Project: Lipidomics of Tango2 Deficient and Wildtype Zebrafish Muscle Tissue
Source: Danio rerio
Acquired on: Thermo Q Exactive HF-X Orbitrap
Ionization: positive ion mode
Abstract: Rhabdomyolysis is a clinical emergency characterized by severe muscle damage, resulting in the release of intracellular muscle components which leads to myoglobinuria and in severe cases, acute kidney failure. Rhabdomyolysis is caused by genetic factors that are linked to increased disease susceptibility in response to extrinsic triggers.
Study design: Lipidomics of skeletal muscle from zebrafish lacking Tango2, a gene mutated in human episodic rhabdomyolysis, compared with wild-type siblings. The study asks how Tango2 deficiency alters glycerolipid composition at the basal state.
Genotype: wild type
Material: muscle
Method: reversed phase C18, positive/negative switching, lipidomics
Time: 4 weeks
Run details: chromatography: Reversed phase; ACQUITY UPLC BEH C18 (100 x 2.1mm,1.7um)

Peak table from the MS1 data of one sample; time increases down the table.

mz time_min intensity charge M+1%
741.448 7.96 8.4e6 1 51
774.505 7.96 6.7e6 1 41
1654.082 7.96 6.6e6 1 96
1202.336 7.96 5.0e6 - -
387.289 7.96 3.8e6 - -
1798.485 7.96 3.3e6 - -
816.495 7.98 3.1e7 1 48
218.873 7.98 9.4e6 - -
868.584 7.98 7.0e6 1 62
1562.084 7.98 5.7e6 - -
1578.049 7.98 4.7e6 1 95
1636.096 7.98 4.4e6 1 110
385.274 7.98 4.3e6 - -
1350.374 7.98 3.8e6 1 128
1564.084 7.98 3.2e6 - -
874.536 8.00 5.7e7 1 61
1704.101 8.00 1.8e7 1 105
890.508 8.00 1.5e7 1 57
1425.393 8.00 5.1e6 - -
815.464 8.00 3.7e6 - -
1646.448 8.00 2.9e6 - -
647.422 8.03 5.8e7 1 48
665.432 8.03 3.1e7 1 48
858.563 8.03 1.5e7 1 60
820.547 8.03 9.6e6 1 66
788.522 8.03 7.5e6 1 54
591.360 8.03 7.4e6 1 41
786.549 8.03 7.1e6 1 33
609.370 8.03 4.4e6 1 37
1538.023 8.03 4.1e6 1 138
834.506 8.03 3.5e6 - -
535.297 8.03 2.9e6 - -
1612.039 8.03 2.8e6 - -
760.491 8.05 6.2e7 1 44
854.626 8.05 8.1e6 1 57
1500.411 8.05 4.8e6 - -
1796.487 8.05 3.6e6 - -
687.415 8.05 3.4e6 - -
774.564 8.05 3.2e6 1 53
1498.412 8.05 3.2e6 - -
619.472 8.07 2.9e7 1 50
625.365 8.07 1.7e7 1 39
702.507 8.07 1.1e7 1 49
698.453 8.07 5.6e6 1 45
719.383 8.07 5.2e6 - -
703.411 8.07 5.0e6 1 49
569.301 8.07 4.9e6 - -
639.582 8.07 3.9e6 - -
782.472 8.07 3.8e6 1 61
1639.997 8.07 3.7e6 1 102
880.641 8.07 3.1e6 - -
594.449 8.07 3.1e6 - -
832.548 8.09 4.8e7 1 55
1760.020 8.09 4.3e6 1 113
1278.355 8.09 4.2e6 - -
886.521 8.09 4.1e6 1 51
1723.468 8.09 3.9e6 - -
1428.391 8.09 3.4e6 1 64
693.427 8.09 3.2e6 - -
902.495 8.12 1.1e7 1 55
1129.318 8.12 9.8e6 - -
1058.296 8.12 4.4e6 - -
340.357 8.12 3.8e6 - -
899.597 8.12 3.8e6 - -
764.522 8.14 2.7e7 1 44
368.352 8.14 1.4e7 1 25
844.586 8.14 9.6e6 1 57
818.565 8.14 8.4e6 1 40
311.294 8.14 4.4e6 - -
837.619 8.14 3.5e6 - -
1647.450 8.14 3.4e6 - -
834.560 8.16 2.8e7 1 54
1276.355 8.16 3.4e6 - -
1500.626 8.16 3.2e6 - -
1606.086 8.18 6.4e7 1 107
649.401 8.18 2.4e7 1 51
218.875 8.18 1.0e7 - -
1662.115 8.18 8.9e6 1 73
537.277 8.18 4.3e6 - -
1588.038 8.18 4.0e6 1 96
1612.099 8.18 3.3e6 - -
1592.074 8.18 3.1e6 - -
1542.601 8.21 3.9e7 - -
866.510 8.21 3.7e7 1 57
1544.608 8.21 2.1e7 1 39
791.458 8.21 1.0e7 1 61
1708.063 8.21 8.2e6 1 103
593.340 8.21 6.9e6 1 42
518.324 8.21 3.4e6 - -
1632.101 8.23 5.0e7 1 102
1638.053 8.23 2.7e7 1 97
736.491 8.23 1.6e7 1 32
1594.085 8.23 1.1e7 1 94
595.473 8.23 1.0e7 - -
1678.083 8.23 6.5e6 1 111
596.475 8.23 6.5e6 - -
1568.068 8.23 4.9e6 1 104
1580.068 8.25 1.4e7 1 111
832.490 8.25 1.0e7 1 48
1619.996 8.25 7.1e6 1 105
1614.055 8.25 5.8e6 1 79
512.467 8.25 4.2e6 1 35
796.548 8.25 2.8e6 - -
1543.605 8.27 4.2e7 - -
726.506 8.27 3.4e7 1 49
695.445 8.27 3.3e7 1 44
429.373 8.27 2.9e7 1 32
736.527 8.27 2.0e7 1 45
774.543 8.27 1.0e7 1 47
671.560 8.27 9.1e6 1 51
1690.015 8.27 7.3e6 1 124
852.608 8.27 6.0e6 1 41
774.505 8.27 5.5e6 - -
710.514 8.27 5.3e6 1 42
842.509 8.27 4.9e6 - -
1531.056 8.27 3.2e6 - -
978.758 8.27 3.2e6 - -
812.580 8.30 3.1e7 1 46
630.476 8.30 7.4e6 1 45
445.368 8.30 6.1e6 1 39
479.482 8.30 4.9e6 - -
639.381 8.30 4.8e6 - -
1590.087 8.30 3.5e6 - -
712.471 8.30 3.2e6 - -
840.552 8.32 1.8e7 1 58
623.386 8.32 1.2e7 1 32
814.539 8.32 1.1e7 1 50
218.870 8.32 9.0e6 - -
838.561 8.32 5.8e6 - -
567.323 8.32 5.0e6 - -
335.258 8.32 4.6e6 - -
739.506 8.32 4.4e6 - -
1573.431 8.32 3.7e6 - -
724.527 8.32 3.6e6 - -
1206.333 8.32 3.0e6 - -
600.463 8.32 3.0e6 - -
679.449 8.34 5.8e7 1 50
866.570 8.34 4.1e7 1 58
788.559 8.34 2.5e7 1 45
1055.299 8.34 1.1e7 - -
1128.317 8.34 7.8e6 - -
1689.073 8.34 3.9e6 - -
1650.448 8.34 3.2e6 - -
696.476 8.34 2.9e6 - -
894.601 8.36 6.2e7 1 59
1706.119 8.36 5.4e7 1 93
846.564 8.36 4.1e7 1 53
1498.412 8.36 3.1e6 - -
1618.086 8.39 8.1e6 1 132
1640.103 8.39 7.1e6 1 101
1778.118 8.39 5.1e6 - -
605.376 8.39 4.5e6 - -
1506.055 8.39 3.7e6 1 103
1502.409 8.39 3.6e6 - -
1724.468 8.39 3.5e6 - -
1773.166 8.39 3.1e6 - -
219.767 8.39 2.9e6 - -
1730.106 8.39 2.8e6 - -
916.526 8.41 3.3e7 1 70
884.578 8.41 2.8e7 1 53
661.438 8.41 1.3e7 1 51
1644.103 8.41 8.2e6 1 113
841.476 8.41 6.4e6 - -
1670.109 8.41 5.7e6 - -
1694.114 8.41 5.5e6 1 120
1688.069 8.41 4.1e6 - -
1732.134 8.43 5.0e7 1 123
1664.069 8.43 2.6e7 1 124
1681.103 8.43 4.1e6 - -
1682.119 8.45 4.1e7 1 106
1632.103 8.45 3.5e7 1 107
1572.005 8.45 2.5e7 1 86
1709.136 8.45 1.7e7 1 53
850.576 8.45 9.7e6 1 56
750.505 8.45 5.1e6 1 64
1482.056 8.45 4.5e6 1 91
798.563 8.45 3.4e6 - -
876.552 8.48 3.1e7 1 57
1532.072 8.48 1.2e7 1 87
808.489 8.48 1.1e7 1 54
892.526 8.48 9.9e6 1 53
1540.040 8.48 8.7e6 1 82
712.528 8.48 7.6e6 1 35
1659.121 8.50 3.8e7 1 64
1508.069 8.50 1.5e7 1 96
1621.104 8.50 7.7e6 1 52
776.520 8.52 2.8e7 1 50
842.509 8.52 2.5e7 1 48
1570.086 8.52 9.3e6 - -
792.492 8.52 7.4e6 1 43
760.545 8.52 5.6e6 1 47
868.523 8.52 3.5e6 - -
1598.096 8.52 3.2e6 - -
822.564 8.54 4.4e7 1 50
738.544 8.54 2.8e7 1 46
810.563 8.54 2.6e7 1 49
653.443 8.54 7.0e6 1 43
663.418 8.54 5.8e6 - -
1426.392 8.54 5.8e6 - -
767.460 8.54 5.7e6 1 62
